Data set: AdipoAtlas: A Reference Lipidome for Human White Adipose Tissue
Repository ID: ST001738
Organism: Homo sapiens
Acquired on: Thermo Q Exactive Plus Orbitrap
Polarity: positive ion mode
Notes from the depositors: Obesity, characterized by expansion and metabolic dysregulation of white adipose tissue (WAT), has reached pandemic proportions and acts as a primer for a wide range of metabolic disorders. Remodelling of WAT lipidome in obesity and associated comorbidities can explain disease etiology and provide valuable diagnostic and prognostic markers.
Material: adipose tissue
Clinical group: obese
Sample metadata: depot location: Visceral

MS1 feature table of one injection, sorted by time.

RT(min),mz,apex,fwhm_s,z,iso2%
24.78,214.095,1.7e6,6,-,-
24.78,850.828,6.1e5,6,-,-
24.79,149.023,2.0e6,3,-,-
24.79,160.023,9.0e5,4,-,-
24.83,118.065,1.6e6,3,-,-
24.83,551.503,1.3e6,9,1,-
24.84,872.718,7.0e5,13,-,-
24.85,827.779,2.1e6,10,1,-
24.87,214.095,1.8e6,6,-,-
24.88,871.714,1.1e6,16,-,-
24.90,214.084,2.0e6,9,-,-
24.91,215.089,2.0e6,22,-,-
24.91,146.980,1.6e6,22,-,-
24.93,830.728,9.6e5,9,-,-
24.93,866.807,4.9e5,23,-,-
24.95,214.095,1.8e6,7,-,-
24.96,829.725,1.5e6,10,-,-
24.96,324.207,6.1e5,709,-,-
24.96,214.085,1.9e6,11,-,-
24.98,916.832,1.1e6,14,1,19
24.98,838.785,5.6e5,21,-,-
25.02,214.095,1.8e6,5,-,-
25.05,199.189,1.8e6,253,-,-
25.07,890.816,3.9e6,15,1,20
25.07,159.011,3.2e6,39,-,-
25.07,895.772,2.2e6,12,1,23
25.07,121.123,2.1e6,32,-,-
25.07,911.746,7.6e5,10,1,18
25.07,921.787,4.9e5,13,-,-
25.09,160.023,9.9e5,13,-,-
25.09,125.986,7.3e5,30,-,-
25.09,102.092,3.4e6,9,-,-
25.09,864.801,2.6e6,21,1,-
25.11,177.055,3.2e6,51,-,-
25.12,146.980,1.7e6,21,-,-
25.13,145.017,6.9e5,17,-,-
25.15,869.756,1.7e6,13,1,21
25.15,874.785,6.0e5,2,1,-
25.16,885.730,5.1e5,11,1,23
25.17,226.951,4.4e6,19,-,-
25.18,149.023,2.8e6,24,-,-
25.18,160.023,8.4e5,4,-,-
25.22,226.951,4.3e6,8,-,-
25.22,252.045,5.8e5,21,-,-
25.23,144.982,3.8e6,37,-,-
25.25,935.803,3.0e6,9,1,23
25.25,149.023,3.0e6,12,-,-
25.25,951.777,1.1e6,9,-,-
25.25,591.496,5.7e5,21,-,-
25.27,159.030,1.2e6,4,-,-
25.28,160.023,9.4e5,10,-,-
25.30,145.017,6.5e5,10,-,-
25.31,952.781,6.6e5,9,-,-
25.34,930.848,5.4e6,10,1,25
25.34,910.791,5.4e6,15,-,-
25.34,925.761,2.4e6,15,1,24
25.34,200.074,7.1e5,207,-,-
25.35,100.536,9.1e5,3,-,-
25.36,223.096,1.7e6,17,-,-
25.38,214.085,2.1e6,18,-,-
25.38,217.089,1.5e6,160,1,-
25.39,216.096,1.6e6,206,-,-
25.40,125.986,7.7e5,22,-,-
25.41,215.089,1.9e6,28,-,-
25.42,911.794,1.9e6,15,1,-
25.42,100.536,1.4e6,10,-,-
25.42,100.647,8.7e5,13,-,-
25.44,159.030,1.3e6,6,-,-
25.46,121.123,1.8e6,18,-,-
25.46,170.066,7.0e5,85,-,-
25.46,100.535,5.2e5,7,-,-
25.46,142.004,4.9e5,204,-,-
25.47,214.084,2.0e6,10,-,-
25.49,141.000,5.7e6,4,-,-
25.49,214.095,1.8e6,9,-,-
25.51,121.123,1.8e6,2,-,-
25.54,900.749,1.1e6,13,-,-
25.54,118.065,1.8e6,98,-,-
25.54,160.023,8.4e5,5,-,-
25.56,899.746,1.9e6,13,-,-
25.60,121.123,1.6e6,6,-,-
25.61,214.084,1.9e6,9,-,-
25.61,163.133,4.9e5,168,-,-
25.63,102.092,3.3e6,33,-,-
25.63,852.801,3.2e6,13,1,20
25.63,857.756,1.6e6,10,1,17
25.63,223.096,1.5e6,8,-,-
25.65,177.055,3.2e6,8,-,-
25.65,149.023,2.8e6,15,-,-
25.66,214.095,1.7e6,6,-,-
25.70,223.096,1.5e6,3,-,-
25.74,189.097,8.2e5,109,-,-
25.75,145.017,7.5e5,27,-,-
25.76,164.013,8.2e5,86,-,-
25.77,102.092,3.1e6,6,-,-
25.77,121.123,1.6e6,5,-,-
25.78,223.096,1.5e6,4,-,-
25.78,159.030,1.3e6,6,-,-
25.79,216.923,1.0e6,54,-,-
25.83,226.951,4.7e6,74,-,-
